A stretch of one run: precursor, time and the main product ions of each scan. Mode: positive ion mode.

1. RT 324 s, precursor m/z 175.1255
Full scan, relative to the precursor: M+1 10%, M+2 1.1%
43.0313 / 21
60.0576 / 155
68.0509 / 32
70.0678 / 999
71.0512 / 53
72.0843 / 32
74.0097 / 21
83.0603 / 21
84.0829 / 32
98.0652 / 32
102.0376 / 21
110.0715 / 32
112.0919 / 21
116.0756 / 43
130.1011 / 32
170.1241 / 32

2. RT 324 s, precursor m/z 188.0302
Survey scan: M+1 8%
44.0514 / 39
54.9853 / 59
56.9651 / 274
70.0690 / 59
71.0701 / 39
71.9567 / 39
72.0831 / 99
72.9628 / 39
81.9981 / 99
97.9929 / 39
98.9775 / 999
100.0753 / 59
109.9905 / 39
128.0048 / 59

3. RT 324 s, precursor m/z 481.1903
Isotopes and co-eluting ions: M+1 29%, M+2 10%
56.0492 / 333
67.0944 / 333
98.9789 / 999
102.0618 / 333
128.0080 / 333
253.2013 / 333
255.1416 / 333
298.9170 / 286
299.1600 / 286
301.0663 / 286
344.1276 / 333
348.7182 / 286
350.1263 / 286
350.6577 / 286
351.9115 / 286
352.6686 / 286
353.3657 / 286
353.9207 / 286
354.2830 / 286
354.8599 / 286
355.9621 / 286
356.9199 / 333
366.1790 / 333
384.1352 / 333
385.2543 / 333
437.1348 / 333
451.1077 / 333
468.8966 / 333

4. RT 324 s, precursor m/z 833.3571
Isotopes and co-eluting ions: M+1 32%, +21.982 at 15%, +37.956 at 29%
40.9812 / 34
48.0659 / 34
87.8999 / 34
90.9055 / 34
105.8733 / 34
116.8582 / 34
143.0342 / 34
153.0045 / 34
154.9961 / 34
192.0948 / 34
207.9812 / 34
262.8881 / 34
299.1503 / 34
338.6953 / 34
347.0642 / 34
355.0876 / 34
356.0840 / 34
386.3225 / 34
403.9208 / 34
407.1358 / 34
417.8535 / 34
429.0976 / 34
437.0907 / 34
457.8397 / 34
476.0938 / 34
481.1978 / 102
671.9244 / 68
833.3660 / 999

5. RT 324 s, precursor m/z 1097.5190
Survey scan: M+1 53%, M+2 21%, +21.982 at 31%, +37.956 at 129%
53.0415 / 37
53.9265 / 37
131.9882 / 37
162.2115 / 37
178.9782 / 37
190.0569 / 37
287.7491 / 37
291.1299 / 37
294.9623 / 37
339.8446 / 37
351.8852 / 37
360.4332 / 37
365.6817 / 37
378.0201 / 37
379.7489 / 37
437.0584 / 37
438.8466 / 37
445.0865 / 37
481.0220 / 37
500.3032 / 37
513.4909 / 37
601.4957 / 37
643.1219 / 37
645.2335 / 37
707.2433 / 37
719.4497 / 37
833.3701 / 225
1097.5278 / 999

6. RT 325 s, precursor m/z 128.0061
41.0397 / 171
42.0351 / 171
42.9015 / 171
43.0332 / 171
44.0608 / 171
45.9234 / 171
49.9002 / 171
51.0524 / 171
53.0416 / 171
54.0380 / 171
54.9374 / 171
55.0552 / 799
56.9684 / 400
59.9978 / 171
62.8871 / 171
65.0429 / 171
66.9081 / 171
67.9977 / 171
71.9556 / 171
72.0951 / 171
73.0397 / 200
74.0884 / 171
77.0447 / 171
77.9292 / 171
78.9773 / 171
82.0694 / 999
86.9119 / 200
103.0424 / 200

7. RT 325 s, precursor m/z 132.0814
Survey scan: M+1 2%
43.0305 / 298
44.0505 / 999
68.0510 / 28
90.0568 / 55

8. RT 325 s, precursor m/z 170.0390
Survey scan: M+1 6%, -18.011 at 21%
41.0370 / 31
43.0305 / 218
44.0505 / 528
55.0563 / 31
56.0535 / 31
57.0448 / 31
58.0651 / 63
68.0521 / 300
69.0481 / 47
72.0474 / 47
81.0465 / 63
83.0604 / 106
84.0843 / 31
86.0637 / 180
87.0823 / 63
90.0568 / 567
92.0522 / 31
96.0729 / 31
97.0921 / 31
110.0746 / 999
111.0780 / 31
124.0921 / 300
128.0765 / 31
132.0803 / 63
135.0673 / 31
152.0916 / 47

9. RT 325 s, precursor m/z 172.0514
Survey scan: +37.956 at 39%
40.9623 / 999
41.9204 / 26
42.9512 / 26
44.0496 / 60
45.0457 / 26
47.0290 / 26
49.9072 / 26
50.9441 / 26
56.9620 / 30
59.9510 / 30
71.9210 / 30
82.0541 / 30
82.9989 / 90
101.0097 / 30
108.8952 / 30
109.0654 / 30
110.0731 / 90
111.0040 / 60
112.9238 / 30
113.0747 / 26
114.0031 / 26
118.9581 / 26
120.8324 / 26
122.0264 / 26
124.0936 / 30
126.0457 / 30
128.0018 / 30
170.1279 / 60

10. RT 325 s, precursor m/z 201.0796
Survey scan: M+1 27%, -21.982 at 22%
44.0244 / 500
58.0694 / 500
61.8936 / 500
70.0702 / 999
82.0160 / 500
82.9976 / 500
95.1288 / 500
96.0660 / 500
98.0055 / 500
98.9804 / 999
99.9784 / 500
112.0280 / 500
119.9119 / 500
128.9624 / 500
131.9560 / 428
133.0755 / 428
137.0821 / 428
143.0646 / 428
143.8996 / 428
146.9518 / 428
147.8664 / 428
149.0496 / 428
153.0585 / 428
155.0523 / 500
159.0519 / 428
164.9564 / 428
166.1136 / 500
168.9915 / 428

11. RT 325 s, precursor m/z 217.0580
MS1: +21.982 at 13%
40.9866 / 169
43.0203 / 85
44.0524 / 85
44.9750 / 85
46.0454 / 85
55.0542 / 85
56.0503 / 169
56.9652 / 999
66.0864 / 85
70.0679 / 169
72.9616 / 169
74.0593 / 254
82.0032 / 169
83.0527 / 85
97.9930 / 254
98.9776 / 338
109.9994 / 510
110.9729 / 85
113.0657 / 169
114.0331 / 85
116.0757 / 169
127.8301 / 85
128.0050 / 939
137.0985 / 85
139.8770 / 85
146.0163 / 85
150.1101 / 85
155.0785 / 169

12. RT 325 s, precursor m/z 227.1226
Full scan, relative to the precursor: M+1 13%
55.9514 / 122
56.9662 / 365
71.9460 / 122
81.0452 / 122
83.0629 / 122
84.0830 / 365
93.0310 / 122
95.0685 / 122
96.0673 / 243
97.9930 / 243
104.0592 / 122
110.0716 / 999
120.0597 / 122
124.0952 / 487
125.0772 / 122
126.0299 / 122
128.0097 / 243
136.0950 / 122
140.0665 / 122
140.9344 / 122
143.8170 / 122
145.9857 / 122
147.1768 / 104
148.0544 / 104
151.0051 / 104
162.0471 / 122
168.0082 / 122
223.8550 / 122

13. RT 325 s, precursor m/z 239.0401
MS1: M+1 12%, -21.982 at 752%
45.0325 / 117
83.0616 / 117
90.1088 / 117
98.9776 / 999
104.0865 / 117
110.0540 / 117
111.0455 / 233
124.0936 / 117
126.0599 / 117
128.0145 / 117
147.1188 / 100
148.9827 / 100
155.8618 / 100
156.9533 / 100
158.1086 / 100
160.8988 / 100
161.9684 / 117
163.8464 / 100
164.7994 / 100
165.0521 / 100
168.0756 / 100
174.1197 / 117
175.8728 / 100
177.0714 / 100
178.0883 / 100
178.8017 / 100
179.1138 / 100
196.1363 / 117

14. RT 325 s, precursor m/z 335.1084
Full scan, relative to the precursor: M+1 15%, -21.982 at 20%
41.0433 / 250
44.0533 / 250
46.9414 / 250
72.0462 / 500
84.9137 / 250
90.0568 / 749
91.0598 / 250
114.0721 / 250
115.1057 / 250
118.9458 / 250
128.9033 / 250
132.0820 / 999
133.0836 / 999
140.0931 / 250
143.1167 / 250
143.9434 / 250
144.1273 / 500
167.0859 / 250
174.9961 / 250
196.7824 / 250
198.8459 / 250
199.0402 / 250
203.0655 / 500
204.1463 / 999
223.0126 / 250
227.8998 / 250
239.0395 / 250
317.1029 / 500

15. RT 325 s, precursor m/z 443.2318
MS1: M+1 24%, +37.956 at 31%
70.0679 / 780
90.0541 / 156
116.0712 / 312
132.0771 / 312
171.0806 / 156
180.9032 / 156
183.1234 / 156
187.1140 / 312
192.0209 / 156
213.1304 / 999
255.7394 / 156
259.7645 / 156
264.1522 / 156
274.7404 / 156
288.2693 / 156
305.2779 / 156
309.2663 / 134
310.0131 / 134
310.1393 / 134
312.1696 / 156
315.0791 / 156
335.1126 / 312
340.9287 / 156
363.0155 / 156
375.3174 / 312
391.7226 / 156
413.4758 / 156
438.9147 / 156

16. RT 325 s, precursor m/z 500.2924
70.0643 / 250
72.0796 / 250
86.0976 / 250
110.9226 / 250
132.0836 / 749
155.0890 / 500
175.1095 / 250
186.0639 / 250
214.2069 / 500
233.1230 / 250
233.2239 / 250
236.8738 / 250
237.2243 / 250
240.1773 / 250
241.0973 / 250
254.1618 / 250
263.3283 / 250
268.1853 / 749
270.1797 / 500
277.8894 / 250
286.2566 / 250
317.0979 / 250
331.1112 / 250
339.2493 / 749
346.2194 / 250
367.2586 / 749
405.3715 / 500
500.2880 / 999

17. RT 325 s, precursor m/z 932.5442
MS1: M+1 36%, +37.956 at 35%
99.0084 / 500
180.1667 / 500
185.1468 / 500
186.8968 / 500
226.0662 / 500
244.9158 / 500
336.1682 / 500
355.1409 / 500
386.1821 / 500
439.9694 / 500
461.8151 / 500
521.6218 / 500
571.5137 / 500
628.0717 / 500
669.2320 / 428
671.5426 / 428
672.3805 / 428
682.4871 / 500
685.6445 / 500
744.3568 / 500
751.9410 / 500
761.1293 / 999
781.4518 / 500
788.0935 / 500
830.1689 / 500
837.4695 / 500
843.7117 / 500
858.3273 / 500

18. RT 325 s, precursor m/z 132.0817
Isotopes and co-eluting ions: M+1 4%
43.0314 / 307
44.0524 / 999
90.0581 / 87

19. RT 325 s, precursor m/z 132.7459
43.0295 / 313
44.0505 / 999
45.0533 / 677
87.0823 / 21
88.0832 / 23
90.0568 / 196
91.0598 / 83

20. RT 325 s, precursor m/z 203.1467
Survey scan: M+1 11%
43.0194 / 34
55.0573 / 31
60.0457 / 45
70.0655 / 109
72.0820 / 408
84.0830 / 999
98.0625 / 24
114.0932 / 693
143.1218 / 185
144.1070 / 64

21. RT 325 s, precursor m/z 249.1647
44.0487 / 24
58.0662 / 60
59.0772 / 24
72.0856 / 36
84.0830 / 74
90.0568 / 36
98.9888 / 36
100.9885 / 36
114.0947 / 48
118.0891 / 999
132.0803 / 60
143.1234 / 24
144.1053 / 24

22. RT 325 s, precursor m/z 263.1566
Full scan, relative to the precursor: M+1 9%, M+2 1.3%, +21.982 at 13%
44.0515 / 36
90.0581 / 393
132.0820 / 999

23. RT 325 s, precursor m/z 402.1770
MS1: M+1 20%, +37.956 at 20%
90.0581 / 450
132.0820 / 999

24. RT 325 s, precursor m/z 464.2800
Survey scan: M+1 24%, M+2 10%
73.0337 / 45
79.0198 / 45
89.0593 / 45
100.9730 / 45
115.0891 / 91
118.8493 / 45
120.0874 / 45
147.0404 / 45
160.8560 / 45
165.1045 / 45
170.0326 / 45
186.1310 / 45
211.2471 / 45
218.1369 / 181
230.1286 / 91
238.2927 / 45
244.1093 / 45
245.1468 / 45
258.1159 / 91
272.1422 / 136
287.1656 / 136
343.0209 / 91
376.2191 / 91
377.2175 / 91
387.2018 / 91
419.2225 / 91
429.2435 / 91
464.2768 / 999

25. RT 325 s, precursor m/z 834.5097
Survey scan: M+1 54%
47.0049 / 250
81.0756 / 250
98.0236 / 250
101.0662 / 250
132.0787 / 500
176.8956 / 250
180.1441 / 250
201.0797 / 250
207.9935 / 250
217.0403 / 250
241.9600 / 250
272.3161 / 250
278.0370 / 250
289.0692 / 250
301.1251 / 250
325.3038 / 250
331.8994 / 250
333.1269 / 250
337.2049 / 250
341.1571 / 250
355.0323 / 250
357.0742 / 250
359.7375 / 250
362.0068 / 250
377.2011 / 250
454.2507 / 500
464.2980 / 749
834.5153 / 999

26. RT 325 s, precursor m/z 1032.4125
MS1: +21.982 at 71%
47.9179 / 86
211.1368 / 86
212.2205 / 86
213.1017 / 86
217.0341 / 172
230.7921 / 86
233.9241 / 86
246.3033 / 86
318.3455 / 86
320.1232 / 86
337.2049 / 86
338.7835 / 86
345.9318 / 86
354.8734 / 86
356.1586 / 86
358.3980 / 86
367.8810 / 86
368.0104 / 86
375.0561 / 86
377.1684 / 86
378.8680 / 86
380.4041 / 86
525.3904 / 172
574.3832 / 172
623.3821 / 172
639.1868 / 172
783.0831 / 86
1032.4204 / 999

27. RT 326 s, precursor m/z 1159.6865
170.0363 / 187
210.9040 / 94
215.9877 / 94
223.8571 / 187
228.7981 / 94
277.0163 / 94
278.2480 / 94
285.1282 / 94
308.3105 / 94
317.1104 / 94
320.2867 / 94
496.1974 / 187
513.7972 / 94
517.4512 / 94
527.8415 / 94
530.0491 / 94
534.4229 / 94
542.7036 / 94
542.9360 / 94
550.0323 / 94
550.6423 / 94
577.9184 / 94
963.1736 / 187
988.2613 / 187
1032.3843 / 281
1079.6355 / 187
1137.6074 / 187
1159.6743 / 999

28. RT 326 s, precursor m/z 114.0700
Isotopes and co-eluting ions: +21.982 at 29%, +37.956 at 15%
41.0415 / 52
42.0369 / 104
43.0305 / 156
44.0524 / 999
45.0240 / 45
46.0139 / 45
49.0294 / 45
51.9967 / 45
52.9996 / 45
54.0845 / 45
54.9739 / 45
57.0203 / 52
60.9245 / 45
61.8925 / 52
65.9550 / 45
67.0208 / 45
67.9362 / 45
68.0568 / 52
70.0302 / 45
71.9007 / 45
72.0522 / 52
73.9227 / 45
74.9449 / 45
80.9402 / 45
81.0743 / 45
81.9320 / 45
82.9439 / 45
84.0882 / 45

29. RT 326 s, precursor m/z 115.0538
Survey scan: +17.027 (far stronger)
40.9830 / 285
42.0378 / 285
43.0563 / 285
44.0505 / 999
46.0540 / 285
47.0377 / 285
53.0150 / 285
55.0552 / 333
56.9673 / 285
58.9056 / 333
61.9213 / 285
62.0618 / 285
64.9522 / 285
70.0961 / 285
71.8757 / 285
72.0880 / 285
72.9052 / 285
74.9753 / 333
80.0324 / 333
81.9511 / 285
86.0858 / 285
87.9777 / 285
90.9954 / 285
95.1261 / 285
98.0361 / 285
104.1238 / 285
105.1358 / 285
106.0108 / 333

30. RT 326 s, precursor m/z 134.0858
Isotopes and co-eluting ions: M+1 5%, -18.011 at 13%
42.0351 / 24
43.0295 / 254
43.9210 / 36
44.0505 / 999
45.0542 / 105
46.0606 / 48
64.9296 / 24
74.0243 / 24
87.0574 / 36
89.0606 / 24
91.0611 / 24
92.0616 / 174
134.0842 / 24

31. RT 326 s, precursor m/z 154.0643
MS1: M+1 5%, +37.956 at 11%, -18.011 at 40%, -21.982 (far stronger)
43.0295 / 500
44.0496 / 428
45.0344 / 500
51.9855 / 428
53.0027 / 500
53.9162 / 428
54.9145 / 500
55.0656 / 428
57.0299 / 428
60.0152 / 428
65.0134 / 428
68.9477 / 428
69.8833 / 428
71.0939 / 428
78.0124 / 428
82.8927 / 428
83.0616 / 428
84.9111 / 428
85.0679 / 428
97.8636 / 428
100.0163 / 428
111.0928 / 999
112.0667 / 500
117.8891 / 500
126.0709 / 500
128.0781 / 500
136.0523 / 500
137.0574 / 500

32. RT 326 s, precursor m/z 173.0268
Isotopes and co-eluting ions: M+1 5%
40.9632 / 500
44.0505 / 250
58.0662 / 250
68.9874 / 214
69.9409 / 214
70.0690 / 999
70.9080 / 214
71.0145 / 214
71.9615 / 214
82.8696 / 250
83.0501 / 250
83.9787 / 250
98.9874 / 999
103.8658 / 214
111.1299 / 214
111.9536 / 214
115.8684 / 214
116.0757 / 250
117.9303 / 214
118.0692 / 250
120.9127 / 214
122.0792 / 214
123.0298 / 214
124.9028 / 214
131.9463 / 214
132.1433 / 214
133.8256 / 214
146.8428 / 250

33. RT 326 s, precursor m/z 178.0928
41.9859 / 29
55.0291 / 29
72.9244 / 29
89.0076 / 58
92.0562 / 29
95.0617 / 29
105.0637 / 29
108.0478 / 58
118.0600 / 29
120.9375 / 25
121.9240 / 25
123.0235 / 25
125.0583 / 25
129.1220 / 25
130.0771 / 25
132.0916 / 58
133.0901 / 472
134.1021 / 58
137.1413 / 25
137.8301 / 25
139.0372 / 25
140.1081 / 25
141.8703 / 25
149.0616 / 29
150.0516 / 29
160.0816 / 144
171.2056 / 58
178.0939 / 999

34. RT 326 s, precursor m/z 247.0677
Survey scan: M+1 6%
57.0352 / 23
80.9756 / 31
98.9874 / 999

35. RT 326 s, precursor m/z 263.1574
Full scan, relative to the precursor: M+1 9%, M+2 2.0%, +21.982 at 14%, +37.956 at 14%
44.0505 / 32
90.0581 / 337
132.0820 / 999

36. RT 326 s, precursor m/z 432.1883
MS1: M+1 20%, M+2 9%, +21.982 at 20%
90.0568 / 219
132.0803 / 999
152.0275 / 20
170.0381 / 216

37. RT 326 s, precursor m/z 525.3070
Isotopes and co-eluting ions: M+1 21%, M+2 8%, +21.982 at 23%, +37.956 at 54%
90.0568 / 24
132.0803 / 999
170.0418 / 35
263.1550 / 305

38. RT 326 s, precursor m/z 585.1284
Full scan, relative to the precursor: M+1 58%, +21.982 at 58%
132.0803 / 296
160.0905 / 21
169.1011 / 21
170.0418 / 43
177.1200 / 21
192.0209 / 209
199.2247 / 21
203.2397 / 21
207.0339 / 21
212.9561 / 21
218.0954 / 43
226.7598 / 21
230.7409 / 21
230.9331 / 43
232.8892 / 21
233.2110 / 21
234.0939 / 21
263.1619 / 86
322.1027 / 43
322.9836 / 999
323.0896 / 540
343.9846 / 43
362.0041 / 366
436.1602 / 86
454.1549 / 107
527.8835 / 43
530.4601 / 43
582.5766 / 43

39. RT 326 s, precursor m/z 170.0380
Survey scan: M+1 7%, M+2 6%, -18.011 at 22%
41.0082 / 171
41.9477 / 171
45.0193 / 171
46.9645 / 171
67.0426 / 200
69.0680 / 200
80.0362 / 200
81.0490 / 400
83.0604 / 400
84.0843 / 200
92.0562 / 200
93.0581 / 200
95.0631 / 200
96.0536 / 200
104.8478 / 200
106.9607 / 200
110.0775 / 999
117.9806 / 171
120.8911 / 171
123.0189 / 171
123.9465 / 171
124.0936 / 200
125.0190 / 200
126.0599 / 171
126.8928 / 171
128.0765 / 200
130.1653 / 171
139.0554 / 200

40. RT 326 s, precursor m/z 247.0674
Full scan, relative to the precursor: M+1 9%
57.0341 / 23
80.9756 / 41
98.9874 / 999

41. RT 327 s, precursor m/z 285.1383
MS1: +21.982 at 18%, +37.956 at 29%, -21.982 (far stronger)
98.9874 / 293
136.0507 / 999
136.9373 / 38
154.0651 / 120

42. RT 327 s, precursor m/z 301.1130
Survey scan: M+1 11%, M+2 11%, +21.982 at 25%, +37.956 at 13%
65.9630 / 45
70.0479 / 45
87.9421 / 45
114.0691 / 135
114.9414 / 45
124.0921 / 45
126.0362 / 90
128.0129 / 45
132.0658 / 45
136.0507 / 999
152.0275 / 385
154.0651 / 90
170.0381 / 647
194.0379 / 90
197.1058 / 39
198.1371 / 39
198.9926 / 39
200.0388 / 39
222.0692 / 45
225.0868 / 45
231.8245 / 45
232.2827 / 45
241.0645 / 45
242.0846 / 45
245.0940 / 45
254.9601 / 45
265.0850 / 90
266.9623 / 45

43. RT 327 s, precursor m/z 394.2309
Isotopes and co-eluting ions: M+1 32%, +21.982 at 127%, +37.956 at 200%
61.0924 / 60
62.0950 / 60
90.0594 / 119
113.0627 / 60
132.0787 / 999
152.0084 / 60
167.0169 / 119
185.8224 / 119
228.9788 / 60
244.0676 / 60
248.9749 / 51
250.1449 / 51
251.0816 / 51
251.3021 / 51
256.1261 / 51
256.2453 / 51
262.0641 / 51
263.1231 / 60
264.8242 / 51
265.1193 / 51
266.2555 / 51
266.7258 / 51
272.3370 / 51
277.9035 / 51
321.3994 / 60
321.7270 / 60
323.1882 / 60
349.9768 / 60

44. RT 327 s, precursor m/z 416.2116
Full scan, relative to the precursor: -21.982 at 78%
136.0523 / 391
152.0275 / 26
154.0616 / 999
170.0418 / 75
223.1218 / 43
249.1058 / 26
249.9938 / 74
267.1208 / 26
306.0223 / 71
324.0376 / 26

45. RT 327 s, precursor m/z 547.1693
52.0362 / 25
114.0451 / 25
132.0852 / 76
136.0523 / 76
152.0240 / 25
154.0634 / 999
154.1855 / 25
170.0363 / 306
197.1433 / 25
219.1261 / 25
223.1239 / 76
241.1366 / 25
249.1080 / 51
250.0071 / 51
267.1115 / 215
274.3282 / 25
285.1377 / 612
287.2728 / 25
298.6719 / 25
303.1306 / 25
306.0297 / 407
324.0376 / 240
342.0533 / 51
362.1646 / 102
380.1766 / 127
398.1910 / 194
416.0976 / 51
416.2209 / 51

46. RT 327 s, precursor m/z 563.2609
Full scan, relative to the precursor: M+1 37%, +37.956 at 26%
152.0258 / 25
170.0381 / 999
265.0804 / 32
283.0911 / 222
285.1259 / 25
301.1032 / 246
378.1434 / 164
396.1548 / 89
414.1705 / 114
432.1689 / 41

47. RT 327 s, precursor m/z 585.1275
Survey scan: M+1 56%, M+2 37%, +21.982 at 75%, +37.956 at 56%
152.0240 / 64
169.1523 / 64
170.0381 / 321
192.0248 / 129
209.1240 / 64
213.1263 / 64
215.9671 / 129
225.1880 / 64
261.9208 / 64
265.0895 / 64
283.0958 / 257
301.1105 / 193
305.0766 / 129
316.0153 / 129
322.9836 / 999
323.0871 / 730
324.7894 / 64
335.9390 / 64
343.9846 / 129
361.9961 / 549
362.3571 / 64
378.1516 / 193
391.1498 / 64
396.1493 / 193
414.1705 / 129
436.1485 / 193
454.1519 / 257
492.9813 / 129

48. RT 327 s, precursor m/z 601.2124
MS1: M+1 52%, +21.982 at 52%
47.9315 / 45
79.1010 / 45
132.0820 / 45
156.8793 / 45
179.0480 / 45
192.0073 / 45
207.9956 / 181
230.1030 / 45
267.8632 / 45
278.0839 / 45
317.3658 / 91
321.0518 / 45
322.9810 / 91
338.0131 / 45
339.0604 / 999
347.6880 / 45
352.3312 / 45
354.2251 / 45
361.9961 / 45
408.9503 / 45
414.4366 / 45
434.1081 / 45
452.1176 / 91
454.0411 / 45
454.1788 / 45
470.1304 / 181
481.0564 / 45
500.8445 / 45

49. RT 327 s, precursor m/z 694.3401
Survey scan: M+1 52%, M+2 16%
132.0803 / 51
170.0363 / 694
301.1129 / 999
339.0759 / 34
396.1632 / 34
414.1705 / 132
432.1777 / 463
470.1304 / 34
563.2419 / 68

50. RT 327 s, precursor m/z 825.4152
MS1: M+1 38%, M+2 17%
170.0381 / 95
301.1154 / 255
432.1865 / 999
563.2586 / 185

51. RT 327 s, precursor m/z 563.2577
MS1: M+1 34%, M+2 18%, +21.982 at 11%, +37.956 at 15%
170.0403 / 999
265.0809 / 36
283.0916 / 136
301.1061 / 165
378.1523 / 67
396.1528 / 39
414.1713 / 66
432.1814 / 31

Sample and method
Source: Homo sapiens
Instrument: ABI Sciex 6600 TripleTOF
Preparation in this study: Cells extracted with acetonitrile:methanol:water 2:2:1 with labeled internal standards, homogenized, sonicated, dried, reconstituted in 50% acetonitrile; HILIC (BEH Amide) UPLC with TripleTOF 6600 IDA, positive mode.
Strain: MCF-7
Genotype: YEATS6 knockdown
Material: breast cancer cells
This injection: sample source: MCF-7 cell
Title: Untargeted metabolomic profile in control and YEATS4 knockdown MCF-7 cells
